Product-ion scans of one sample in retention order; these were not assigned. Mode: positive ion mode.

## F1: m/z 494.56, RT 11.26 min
143.11 = 1 / 158.96 = 1 / 220.94 = 1 / 226.95 = 11
242.28 = 1 / 243.29 = 2 / 288.92 = 3 / 289.93 = 1
320.87 = 1 / 348.10 = 1 / 357.77 = 1 / 362.93 = 2
429.03 = 1 / 447.77 = 1 / 453.78 = 1 / 464.25 = 1
486.96 = 1 / 492.21 = 1 / 492.42 = 1 / 492.55 = 3
494.47 = 1 / 494.57 = 100

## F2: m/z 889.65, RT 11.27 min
158.96 = 9 / 226.95 = 18 / 228.95 = 10 / 236.92 = 9
242.92 = 13 / 294.93 = 9 / 362.92 = 11 / 401.94 = 8
483.77 = 8 / 548.25 = 8 / 595.29 = 8 / 775.53 = 13
776.53 = 8 / 811.54 = 7 / 823.59 = 9 / 827.56 = 8
859.03 = 9 / 886.72 = 15 / 887.57 = 96 / 887.66 = 100
889.57 = 30 / 889.67 = 29

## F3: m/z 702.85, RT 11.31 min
66.71 = 7 / 79.51 = 9 / 109.10 = 6 / 111.56 = 7
130.88 = 7 / 158.96 = 30 / 169.65 = 7 / 226.95 = 100
238.90 = 7 / 240.88 = 8 / 247.13 = 7 / 362.92 = 36
430.92 = 85 / 431.92 = 16 / 498.90 = 11 / 566.32 = 7
566.89 = 16 / 634.87 = 7 / 668.00 = 9 / 700.00 = 7
700.77 = 7 / 702.86 = 7

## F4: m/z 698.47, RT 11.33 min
52.89 = 8 / 97.64 = 10 / 134.57 = 10 / 158.96 = 15
216.52 = 11 / 226.95 = 100 / 262.18 = 9 / 289.72 = 9
293.20 = 9 / 310.95 = 10 / 362.93 = 21 / 430.91 = 45
439.15 = 10 / 498.89 = 23 / 565.12 = 9 / 566.89 = 31
638.39 = 9 / 692.90 = 10 / 696.58 = 9 / 696.65 = 16
698.48 = 38 / 698.56 = 9

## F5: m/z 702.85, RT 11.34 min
158.96 = 47 / 167.32 = 13 / 182.11 = 9 / 226.95 = 100
227.96 = 8 / 243.94 = 11 / 362.93 = 23 / 364.93 = 9
367.09 = 8 / 430.91 = 86 / 431.91 = 13 / 433.95 = 9
498.90 = 29 / 499.92 = 11 / 566.89 = 15 / 634.88 = 12
669.47 = 9 / 698.99 = 20 / 699.49 = 18 / 699.76 = 13
699.98 = 10 / 702.78 = 10

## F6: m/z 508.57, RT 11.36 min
133.98 = 5 / 188.92 = 4 / 226.96 = 4 / 234.89 = 4
254.28 = 4 / 256.26 = 7 / 256.29 = 6 / 257.27 = 5
284.29 = 10 / 287.34 = 4 / 294.16 = 5 / 356.40 = 5
371.16 = 4 / 373.42 = 5 / 394.52 = 4 / 428.89 = 4
439.14 = 4 / 474.82 = 5 / 485.99 = 4 / 505.36 = 4
505.59 = 4 / 508.58 = 100

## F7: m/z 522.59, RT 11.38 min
158.96 = 1 / 184.89 = 1 / 226.95 = 1 / 242.25 = 1
268.30 = 1 / 270.32 = 1 / 271.32 = 1 / 302.02 = 1
320.86 = 2 / 368.87 = 1 / 388.85 = 2 / 456.84 = 1
464.52 = 1 / 479.76 = 1 / 502.49 = 1 / 504.89 = 1
506.53 = 1 / 519.84 = 1 / 519.93 = 1 / 520.57 = 2
522.25 = 1 / 522.59 = 100

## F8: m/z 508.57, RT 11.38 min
226.95 = 4 / 242.28 = 4 / 256.26 = 6 / 256.38 = 5
270.98 = 4 / 271.33 = 4 / 284.29 = 4 / 305.96 = 4
306.90 = 5 / 317.88 = 4 / 336.81 = 5 / 353.62 = 4
363.36 = 4 / 372.18 = 6 / 397.17 = 4 / 463.89 = 5
466.49 = 4 / 470.41 = 5 / 505.41 = 4 / 505.51 = 6
506.55 = 4 / 508.57 = 100

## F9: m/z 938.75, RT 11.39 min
158.96 = 19 / 173.49 = 12 / 217.90 = 10 / 226.95 = 100
294.93 = 20 / 307.08 = 11 / 362.92 = 14 / 397.24 = 12
430.91 = 31 / 482.28 = 10 / 505.26 = 11 / 537.23 = 10
566.88 = 18 / 621.21 = 10 / 659.28 = 10 / 660.30 = 19
702.86 = 17 / 770.84 = 10 / 805.35 = 11 / 831.58 = 17
858.73 = 13 / 936.54 = 32

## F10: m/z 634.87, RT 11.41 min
90.67 = 5 / 158.96 = 19 / 159.96 = 6 / 226.95 = 90
268.26 = 5 / 292.95 = 5 / 318.24 = 5 / 322.90 = 6
328.90 = 6 / 362.92 = 100 / 363.92 = 7 / 364.94 = 7
401.93 = 5 / 430.91 = 81 / 482.52 = 7 / 498.90 = 20
499.04 = 6 / 510.55 = 6 / 566.88 = 7 / 566.97 = 5
631.45 = 10 / 631.59 = 5

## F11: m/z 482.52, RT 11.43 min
226.95 = 14 / 240.27 = 6 / 242.28 = 6 / 254.28 = 7
256.26 = 5 / 256.30 = 6 / 258.28 = 7 / 302.31 = 6
315.08 = 7 / 321.23 = 7 / 324.36 = 5 / 446.29 = 6
447.08 = 7 / 464.53 = 4 / 480.55 = 100 / 482.30 = 10
482.53 = 70 / 482.82 = 6

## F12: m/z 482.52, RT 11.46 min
132.37 = 7 / 146.11 = 8 / 181.95 = 8 / 221.69 = 8
226.25 = 8 / 254.29 = 8 / 256.31 = 8 / 258.28 = 8
268.31 = 7 / 282.31 = 7 / 286.32 = 7 / 413.27 = 8
414.27 = 10 / 418.97 = 7 / 440.95 = 8 / 459.08 = 7
464.53 = 11 / 479.39 = 8 / 480.55 = 91 / 482.28 = 7
482.31 = 10 / 482.53 = 100

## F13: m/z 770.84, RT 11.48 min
84.30 = 7 / 90.98 = 7 / 91.88 = 7 / 180.26 = 6
226.95 = 100 / 227.00 = 7 / 227.95 = 8 / 277.18 = 7
294.94 = 9 / 307.11 = 7 / 362.92 = 33 / 430.92 = 40
431.91 = 7 / 448.91 = 7 / 498.90 = 36 / 499.89 = 7
566.88 = 27 / 619.44 = 7 / 634.88 = 20 / 706.91 = 10
728.51 = 7 / 770.84 = 9

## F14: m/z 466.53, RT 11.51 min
153.77 = 7 / 158.97 = 6 / 159.97 = 9 / 174.94 = 11
214.24 = 7 / 215.25 = 8 / 226.95 = 8 / 227.60 = 7
243.95 = 8 / 265.97 = 8 / 272.25 = 7 / 276.09 = 7
276.29 = 7 / 278.28 = 8 / 296.33 = 8 / 328.17 = 7
338.16 = 6 / 464.33 = 7 / 464.52 = 6 / 466.32 = 7
466.42 = 6 / 466.53 = 100

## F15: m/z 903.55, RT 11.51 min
62.18 = 12 / 72.71 = 16 / 158.96 = 29 / 226.95 = 100
283.27 = 12 / 362.93 = 14 / 430.91 = 14 / 434.42 = 12
498.91 = 17 / 521.26 = 15 / 566.89 = 18 / 634.87 = 15
661.30 = 13 / 662.30 = 13 / 663.33 = 12 / 702.86 = 32
703.85 = 14 / 721.00 = 12 / 770.85 = 21 / 886.59 = 13
901.71 = 18 / 903.58 = 20

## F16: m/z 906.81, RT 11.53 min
116.25 = 8 / 158.96 = 22 / 200.96 = 16 / 226.95 = 100
243.94 = 12 / 294.94 = 10 / 323.21 = 8 / 362.93 = 30
430.92 = 17 / 566.89 = 11 / 575.27 = 7 / 634.88 = 18
702.87 = 9 / 703.87 = 9 / 705.56 = 6 / 770.85 = 15
789.13 = 7 / 792.57 = 7 / 842.74 = 7 / 903.56 = 13
904.57 = 12 / 906.82 = 6

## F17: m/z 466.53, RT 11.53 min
158.96 = 5 / 214.25 = 5 / 226.95 = 8 / 228.81 = 7
240.26 = 5 / 243.30 = 6 / 270.31 = 5 / 296.90 = 9
351.19 = 6 / 357.15 = 6 / 430.92 = 8 / 462.64 = 5
463.31 = 5 / 463.38 = 6 / 463.78 = 7 / 464.22 = 5
464.51 = 8 / 466.33 = 6 / 466.46 = 6 / 466.54 = 100
466.61 = 5

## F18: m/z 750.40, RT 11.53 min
216.92 = 6 / 226.95 = 23 / 265.13 = 6 / 295.08 = 6
333.07 = 7 / 362.93 = 9 / 379.92 = 6 / 447.90 = 10
478.17 = 7 / 557.94 = 7 / 587.33 = 7 / 655.29 = 7
693.35 = 10 / 694.35 = 9 / 695.35 = 10 / 709.38 = 100
710.16 = 6 / 710.38 = 67 / 711.38 = 66 / 712.39 = 16
713.29 = 6 / 713.39 = 9

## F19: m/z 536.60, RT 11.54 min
204.49 = 9 / 226.95 = 8 / 247.80 = 9 / 264.26 = 10
282.28 = 9 / 284.30 = 10 / 284.33 = 10 / 307.81 = 9
336.92 = 9 / 369.82 = 12 / 404.93 = 9 / 431.19 = 10
453.79 = 15 / 469.33 = 10 / 504.84 = 9 / 533.33 = 9
533.66 = 9 / 533.84 = 10 / 534.33 = 10 / 534.50 = 14
534.56 = 17 / 536.61 = 100

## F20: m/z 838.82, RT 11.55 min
88.51 = 9 / 146.12 = 10 / 158.97 = 29 / 206.14 = 10
222.16 = 10 / 226.95 = 100 / 228.96 = 10 / 362.93 = 31
363.92 = 10 / 413.26 = 9 / 422.81 = 10 / 430.92 = 31
477.98 = 9 / 498.89 = 10 / 566.89 = 62 / 634.87 = 17
635.87 = 10 / 702.86 = 38 / 703.85 = 14 / 703.89 = 10
770.85 = 13 / 779.79 = 12

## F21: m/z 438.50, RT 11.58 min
135.08 = 6 / 158.96 = 5 / 188.10 = 6 / 204.97 = 6
216.25 = 6 / 226.95 = 5 / 237.04 = 5 / 253.88 = 4
254.87 = 5 / 264.87 = 5 / 307.14 = 4 / 365.31 = 6
371.16 = 5 / 372.17 = 4 / 380.41 = 6 / 394.41 = 5
400.97 = 5 / 406.73 = 7 / 410.12 = 5 / 438.28 = 6
438.50 = 100

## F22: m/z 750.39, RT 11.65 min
226.95 = 3 / 654.32 = 2 / 693.35 = 5 / 695.35 = 2
709.38 = 100 / 710.38 = 51 / 711.38 = 58 / 712.38 = 19
713.39 = 4 / 750.41 = 2

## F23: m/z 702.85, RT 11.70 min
147.12 = 9 / 158.97 = 17 / 226.95 = 57 / 227.95 = 5
289.10 = 6 / 294.93 = 6 / 345.16 = 11 / 346.16 = 4
360.39 = 5 / 362.93 = 36 / 401.22 = 8 / 430.91 = 100
431.92 = 7 / 432.93 = 6 / 498.90 = 19 / 566.89 = 17
567.89 = 4 / 634.88 = 13 / 698.99 = 11 / 699.50 = 7
699.63 = 5 / 700.50 = 4

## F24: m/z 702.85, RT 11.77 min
86.07 = 7 / 147.12 = 7 / 158.97 = 38 / 226.95 = 100
289.10 = 20 / 294.94 = 13 / 345.16 = 31 / 348.08 = 6
361.14 = 12 / 362.93 = 23 / 363.92 = 8 / 401.23 = 8
402.26 = 9 / 430.91 = 69 / 431.92 = 7 / 498.90 = 34
566.89 = 11 / 567.90 = 7 / 568.91 = 8 / 698.99 = 7
699.48 = 14 / 702.84 = 7

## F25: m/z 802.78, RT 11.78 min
97.54 = 10 / 158.96 = 28 / 184.89 = 10 / 217.11 = 11
226.95 = 100 / 227.00 = 10 / 227.95 = 13 / 310.87 = 10
362.92 = 33 / 404.92 = 12 / 420.80 = 11 / 430.91 = 49
452.78 = 10 / 494.82 = 11 / 498.90 = 43 / 530.86 = 14
531.82 = 10 / 566.88 = 14 / 647.18 = 10 / 770.87 = 14
799.73 = 10 / 802.57 = 16

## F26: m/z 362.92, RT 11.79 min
63.87 = 6 / 158.96 = 48 / 160.04 = 5 / 175.07 = 6
180.10 = 10 / 205.88 = 7 / 226.95 = 100 / 227.96 = 7
228.97 = 7 / 259.05 = 6 / 265.15 = 7 / 293.15 = 6
319.86 = 6 / 360.24 = 6 / 360.27 = 8 / 360.34 = 6
361.15 = 6 / 361.23 = 8 / 361.28 = 6 / 361.32 = 6
363.21 = 7 / 363.25 = 6

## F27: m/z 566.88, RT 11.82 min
52.34 = 7 / 158.96 = 30 / 226.95 = 100 / 227.53 = 6
268.30 = 6 / 294.94 = 23 / 295.95 = 6 / 362.93 = 89
363.93 = 12 / 364.93 = 7 / 430.92 = 56 / 464.53 = 7
510.56 = 8 / 522.57 = 10 / 527.82 = 7 / 545.89 = 7
563.31 = 8 / 563.38 = 8 / 564.61 = 6 / 565.14 = 7
566.57 = 12 / 566.63 = 13

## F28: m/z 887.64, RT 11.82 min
200.95 = 4 / 226.95 = 28 / 244.03 = 5 / 327.87 = 4
329.23 = 4 / 362.93 = 9 / 391.28 = 7 / 430.91 = 4
437.18 = 4 / 496.92 = 4 / 582.86 = 5 / 583.88 = 5
616.72 = 4 / 620.44 = 5 / 663.41 = 7 / 775.53 = 10
776.53 = 7 / 884.70 = 4 / 884.85 = 5 / 885.69 = 6
887.56 = 8 / 887.66 = 100

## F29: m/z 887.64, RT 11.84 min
155.07 = 4 / 226.95 = 24 / 227.96 = 7 / 294.94 = 4
362.92 = 8 / 379.22 = 4 / 394.20 = 5 / 430.91 = 8
498.90 = 8 / 499.48 = 5 / 507.79 = 4 / 515.25 = 5
566.88 = 6 / 645.40 = 6 / 766.34 = 6 / 775.53 = 21
776.53 = 9 / 777.54 = 6 / 795.11 = 5 / 805.82 = 5
887.57 = 8 / 887.65 = 100

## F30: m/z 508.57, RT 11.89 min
207.01 = 3 / 226.22 = 3 / 228.23 = 3 / 235.13 = 3
256.26 = 9 / 257.27 = 4 / 267.14 = 3 / 276.93 = 3
284.30 = 5 / 306.89 = 3 / 308.68 = 3 / 308.90 = 3
371.18 = 3 / 372.17 = 3 / 389.23 = 3 / 465.43 = 3
489.50 = 3 / 498.92 = 3 / 505.52 = 3 / 506.32 = 4
506.52 = 5 / 508.58 = 100

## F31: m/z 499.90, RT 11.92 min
45.05 = 4 / 88.19 = 5 / 126.13 = 4 / 151.41 = 4
156.99 = 4 / 158.96 = 21 / 184.89 = 5 / 226.95 = 100
227.96 = 9 / 229.36 = 4 / 268.95 = 4 / 290.50 = 6
294.94 = 4 / 297.03 = 4 / 309.17 = 4 / 329.95 = 4
362.93 = 25 / 363.93 = 4 / 452.46 = 5 / 453.34 = 4
496.57 = 13 / 497.57 = 7

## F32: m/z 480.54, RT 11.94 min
139.06 = 7 / 181.97 = 7 / 195.99 = 7 / 226.03 = 10
230.13 = 7 / 235.56 = 7 / 254.29 = 14 / 255.29 = 8
256.26 = 8 / 258.28 = 7 / 284.29 = 10 / 341.00 = 7
345.14 = 7 / 388.83 = 6 / 410.96 = 6 / 412.75 = 9
415.20 = 6 / 438.47 = 6 / 441.29 = 8 / 464.52 = 13
465.54 = 8 / 480.55 = 100

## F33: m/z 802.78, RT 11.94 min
71.22 = 11 / 121.10 = 10 / 122.09 = 10 / 158.96 = 23
163.00 = 9 / 213.17 = 10 / 226.95 = 100 / 228.95 = 12
278.16 = 10 / 294.93 = 16 / 353.08 = 9 / 362.93 = 49
363.93 = 10 / 422.83 = 11 / 430.86 = 10 / 430.91 = 27
466.27 = 10 / 474.30 = 9 / 498.90 = 47 / 500.94 = 11
566.89 = 24 / 666.83 = 10

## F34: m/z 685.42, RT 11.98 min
158.96 = 1 / 214.15 = 1 / 226.95 = 4 / 227.95 = 2
243.94 = 1 / 322.86 = 1 / 362.92 = 3 / 430.91 = 2
498.90 = 2 / 506.87 = 1 / 542.92 = 1 / 566.89 = 1
611.19 = 1 / 627.34 = 1 / 664.45 = 1 / 665.46 = 1
683.43 = 1 / 683.53 = 1 / 685.16 = 1 / 685.43 = 100
685.60 = 1 / 685.72 = 1

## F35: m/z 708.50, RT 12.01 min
200.95 = 8 / 226.95 = 8 / 362.93 = 8 / 383.14 = 8
439.20 = 28 / 440.21 = 10 / 494.57 = 7 / 495.26 = 100
496.27 = 40 / 497.27 = 11 / 551.33 = 63 / 552.33 = 19
607.39 = 20 / 608.39 = 12 / 609.39 = 5 / 663.45 = 40
664.45 = 28 / 665.46 = 6 / 687.48 = 6 / 706.47 = 8
706.53 = 6 / 708.51 = 76

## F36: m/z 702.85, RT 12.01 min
158.97 = 40 / 226.95 = 96 / 227.95 = 10 / 289.11 = 11
344.13 = 13 / 362.92 = 57 / 394.88 = 11 / 430.91 = 100
431.92 = 14 / 432.91 = 16 / 495.10 = 10 / 495.26 = 28
498.90 = 50 / 499.91 = 14 / 551.33 = 20 / 566.88 = 41
607.38 = 16 / 634.87 = 11 / 663.44 = 20 / 685.44 = 13
699.00 = 16 / 699.72 = 10

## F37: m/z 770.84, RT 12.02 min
108.08 = 9 / 109.08 = 8 / 112.12 = 9 / 153.38 = 8
158.96 = 53 / 226.95 = 100 / 227.95 = 14 / 255.84 = 9
301.62 = 9 / 362.93 = 60 / 363.93 = 8 / 430.91 = 40
431.93 = 14 / 432.80 = 8 / 459.25 = 9 / 498.90 = 65
563.29 = 10 / 566.88 = 42 / 634.87 = 39 / 685.44 = 10
702.87 = 14 / 770.85 = 11

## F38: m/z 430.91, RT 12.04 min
55.96 = 6 / 86.78 = 7 / 88.08 = 6 / 89.84 = 5
90.98 = 5 / 135.08 = 7 / 151.15 = 5 / 158.02 = 6
158.97 = 27 / 199.39 = 5 / 226.95 = 100 / 227.00 = 8
227.95 = 5 / 228.96 = 13 / 232.91 = 11 / 311.30 = 5
318.87 = 5 / 362.92 = 8 / 405.74 = 5 / 429.39 = 7
430.82 = 5 / 430.86 = 7

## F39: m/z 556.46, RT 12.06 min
90.98 = 4 / 158.96 = 5 / 226.95 = 9 / 254.28 = 4
255.29 = 5 / 256.27 = 4 / 270.28 = 4 / 279.28 = 4
298.92 = 6 / 340.36 = 4 / 352.89 = 4 / 353.11 = 4
430.93 = 10 / 438.49 = 5 / 510.55 = 5 / 553.62 = 4
553.88 = 6 / 554.37 = 4 / 554.53 = 5 / 554.88 = 4
556.47 = 100 / 556.84 = 5

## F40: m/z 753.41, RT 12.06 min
158.96 = 12 / 243.95 = 7 / 362.95 = 6 / 418.08 = 6
498.29 = 7 / 524.82 = 6 / 555.09 = 6 / 623.49 = 7
685.44 = 100 / 686.44 = 35 / 687.44 = 19 / 692.36 = 6
702.86 = 8 / 703.46 = 6 / 704.94 = 7 / 709.38 = 44
710.38 = 28 / 711.38 = 54 / 712.39 = 25 / 713.38 = 6
713.48 = 8 / 753.42 = 15

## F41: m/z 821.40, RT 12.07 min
67.48 = 10 / 106.57 = 10 / 106.95 = 11 / 134.97 = 9
146.43 = 9 / 159.10 = 10 / 161.10 = 14 / 226.95 = 13
265.97 = 11 / 288.13 = 9 / 383.18 = 9 / 430.91 = 10
504.40 = 10 / 505.46 = 9 / 550.42 = 9 / 685.44 = 100
686.44 = 20 / 687.44 = 19 / 688.44 = 9 / 702.88 = 9
818.64 = 18 / 821.60 = 11

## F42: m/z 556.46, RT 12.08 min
135.05 = 2 / 158.96 = 3 / 210.44 = 2 / 226.95 = 4
228.95 = 3 / 254.29 = 2 / 282.10 = 2 / 294.94 = 3
365.02 = 2 / 420.91 = 3 / 439.52 = 2 / 471.77 = 2
508.56 = 4 / 516.52 = 2 / 524.33 = 3 / 553.39 = 3
553.62 = 4 / 553.89 = 5 / 554.37 = 5 / 554.55 = 8
554.87 = 4 / 556.47 = 100

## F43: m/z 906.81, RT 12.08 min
158.97 = 15 / 213.06 = 10 / 226.95 = 100 / 227.96 = 15
242.92 = 16 / 243.94 = 14 / 294.94 = 12 / 362.92 = 49
396.43 = 11 / 430.92 = 19 / 498.90 = 15 / 566.89 = 12
634.88 = 27 / 661.30 = 14 / 662.31 = 15 / 685.43 = 16
702.85 = 16 / 770.85 = 23 / 838.84 = 21 / 903.56 = 12
904.55 = 15 / 906.83 = 10

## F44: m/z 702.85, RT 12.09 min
118.40 = 7 / 158.96 = 28 / 226.84 = 7 / 226.95 = 100
227.95 = 7 / 294.94 = 8 / 362.92 = 22 / 430.92 = 55
431.92 = 17 / 432.91 = 9 / 439.20 = 11 / 495.27 = 21
498.91 = 24 / 551.32 = 25 / 566.89 = 18 / 607.39 = 9
634.89 = 8 / 663.46 = 24 / 685.46 = 8 / 686.44 = 7
699.51 = 7 / 702.86 = 14

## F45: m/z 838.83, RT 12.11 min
146.12 = 15 / 158.96 = 19 / 173.08 = 11 / 177.14 = 9
226.95 = 100 / 227.95 = 16 / 294.94 = 8 / 329.25 = 6
361.73 = 7 / 362.93 = 27 / 386.01 = 6 / 397.86 = 8
430.91 = 39 / 498.90 = 33 / 566.89 = 50 / 634.88 = 16
635.87 = 10 / 702.86 = 45 / 703.87 = 10 / 770.85 = 14
771.86 = 12 / 838.84 = 14

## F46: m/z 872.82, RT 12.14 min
124.15 = 11 / 135.67 = 12 / 158.96 = 22 / 173.55 = 9
213.12 = 9 / 226.95 = 100 / 265.22 = 10 / 268.97 = 9
298.03 = 9 / 362.92 = 40 / 430.91 = 28 / 437.17 = 9
488.97 = 10 / 490.85 = 8 / 498.90 = 26 / 566.89 = 19
634.88 = 12 / 702.86 = 30 / 703.88 = 13 / 807.60 = 9
830.80 = 11 / 872.84 = 12

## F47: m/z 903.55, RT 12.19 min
98.95 = 7 / 135.19 = 8 / 158.96 = 12 / 226.95 = 100
227.95 = 9 / 282.30 = 7 / 294.94 = 10 / 345.21 = 7
362.93 = 22 / 430.91 = 13 / 460.23 = 7 / 498.90 = 10
558.92 = 7 / 566.91 = 12 / 634.87 = 28 / 661.30 = 7
702.87 = 8 / 770.85 = 18 / 838.83 = 8 / 885.56 = 7
895.45 = 6 / 903.55 = 7

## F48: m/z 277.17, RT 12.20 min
69.72 = 8 / 125.85 = 5 / 154.39 = 5 / 185.04 = 5
188.91 = 7 / 208.95 = 5 / 221.11 = 6 / 221.14 = 6
233.83 = 5 / 258.19 = 7 / 275.13 = 8 / 275.16 = 6
277.14 = 19 / 277.18 = 100 / 277.38 = 5

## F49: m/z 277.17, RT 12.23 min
59.80 = 5 / 73.53 = 6 / 113.01 = 7 / 144.96 = 5
173.80 = 5 / 179.93 = 6 / 211.63 = 5 / 212.11 = 5
214.66 = 6 / 233.18 = 6 / 238.09 = 5 / 247.15 = 7
272.89 = 5 / 275.07 = 4 / 275.20 = 5 / 276.84 = 5
277.18 = 13 / 277.22 = 100

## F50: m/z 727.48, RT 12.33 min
93.79 = 3 / 148.17 = 3 / 226.95 = 6 / 270.98 = 3
289.91 = 3 / 290.21 = 3 / 346.12 = 3 / 377.29 = 3
454.95 = 3 / 492.75 = 3 / 671.54 = 4 / 685.44 = 100
685.60 = 3 / 686.44 = 39 / 687.44 = 13 / 688.45 = 5
689.46 = 4 / 703.45 = 3 / 724.49 = 3 / 725.47 = 3
725.73 = 3 / 727.49 = 10

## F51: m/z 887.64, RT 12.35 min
158.96 = 3 / 178.63 = 2 / 226.95 = 18 / 294.93 = 2
325.17 = 2 / 362.93 = 5 / 379.92 = 2 / 430.91 = 7
473.23 = 3 / 498.90 = 3 / 515.25 = 3 / 550.41 = 3
566.89 = 3 / 575.27 = 3 / 634.87 = 3 / 775.53 = 6
776.53 = 6 / 778.56 = 3 / 870.52 = 3 / 884.90 = 3
887.56 = 13 / 887.66 = 100

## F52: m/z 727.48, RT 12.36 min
102.81 = 3 / 124.12 = 3 / 158.97 = 6 / 213.48 = 3
223.08 = 4 / 226.95 = 8 / 252.97 = 4 / 317.18 = 3
362.93 = 6 / 368.26 = 3 / 466.83 = 7 / 475.97 = 3
552.03 = 3 / 588.60 = 3 / 589.14 = 3 / 592.81 = 3
685.44 = 100 / 686.44 = 51 / 687.44 = 22 / 689.44 = 3
724.56 = 3 / 727.50 = 12

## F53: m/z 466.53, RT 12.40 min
135.00 = 4 / 141.85 = 4 / 158.97 = 4 / 226.95 = 5
230.86 = 3 / 242.28 = 5 / 242.31 = 3 / 333.14 = 3
333.21 = 4 / 362.95 = 3 / 402.95 = 4 / 409.32 = 5
411.92 = 3 / 422.70 = 4 / 428.20 = 3 / 463.27 = 4
464.56 = 3 / 466.25 = 4 / 466.30 = 4 / 466.48 = 6
466.53 = 100 / 466.81 = 5

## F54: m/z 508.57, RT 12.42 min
160.97 = 9 / 165.09 = 7 / 177.11 = 7 / 189.86 = 6
226.95 = 8 / 253.87 = 6 / 256.27 = 8 / 256.31 = 11
266.28 = 6 / 284.29 = 14 / 296.29 = 6 / 304.90 = 7
354.95 = 6 / 362.93 = 7 / 371.16 = 7 / 372.17 = 7
374.87 = 8 / 401.71 = 8 / 468.97 = 7 / 493.53 = 6
506.55 = 15 / 508.58 = 100

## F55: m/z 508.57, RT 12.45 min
158.99 = 6 / 226.99 = 12 / 240.35 = 5 / 256.35 = 8
257.36 = 5 / 268.35 = 5 / 270.36 = 6 / 284.34 = 5
371.23 = 5 / 373.24 = 8 / 373.96 = 5 / 412.20 = 5
427.43 = 5 / 440.24 = 6 / 464.61 = 9 / 470.23 = 5
471.88 = 5 / 505.87 = 6 / 506.34 = 5 / 506.66 = 14
508.40 = 5 / 508.67 = 100

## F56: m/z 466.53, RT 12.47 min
158.99 = 3 / 176.00 = 2 / 198.01 = 2 / 226.99 = 10
227.99 = 2 / 242.33 = 2 / 242.96 = 2 / 294.65 = 2
320.10 = 2 / 329.30 = 2 / 330.97 = 2 / 345.42 = 2
367.21 = 2 / 400.26 = 2 / 437.59 = 2 / 447.72 = 2
466.42 = 2 / 466.54 = 2 / 466.62 = 100 / 466.83 = 2
466.87 = 2 / 466.91 = 2

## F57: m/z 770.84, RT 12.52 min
158.96 = 19 / 194.33 = 9 / 220.93 = 10 / 226.95 = 100
288.92 = 14 / 294.94 = 11 / 310.91 = 8 / 426.88 = 8
430.91 = 47 / 449.03 = 9 / 498.89 = 55 / 499.91 = 8
566.88 = 16 / 567.87 = 13 / 572.83 = 8 / 632.03 = 9
634.86 = 9 / 648.30 = 8 / 687.40 = 10 / 702.85 = 15
727.46 = 10 / 770.84 = 12

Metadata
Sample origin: Cyanobacteria
Mass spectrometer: maXis
Preparation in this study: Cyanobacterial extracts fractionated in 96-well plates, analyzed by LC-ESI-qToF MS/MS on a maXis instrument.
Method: LC-ESI-qToF MS/MS, maXis
Data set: Cyanobacteria
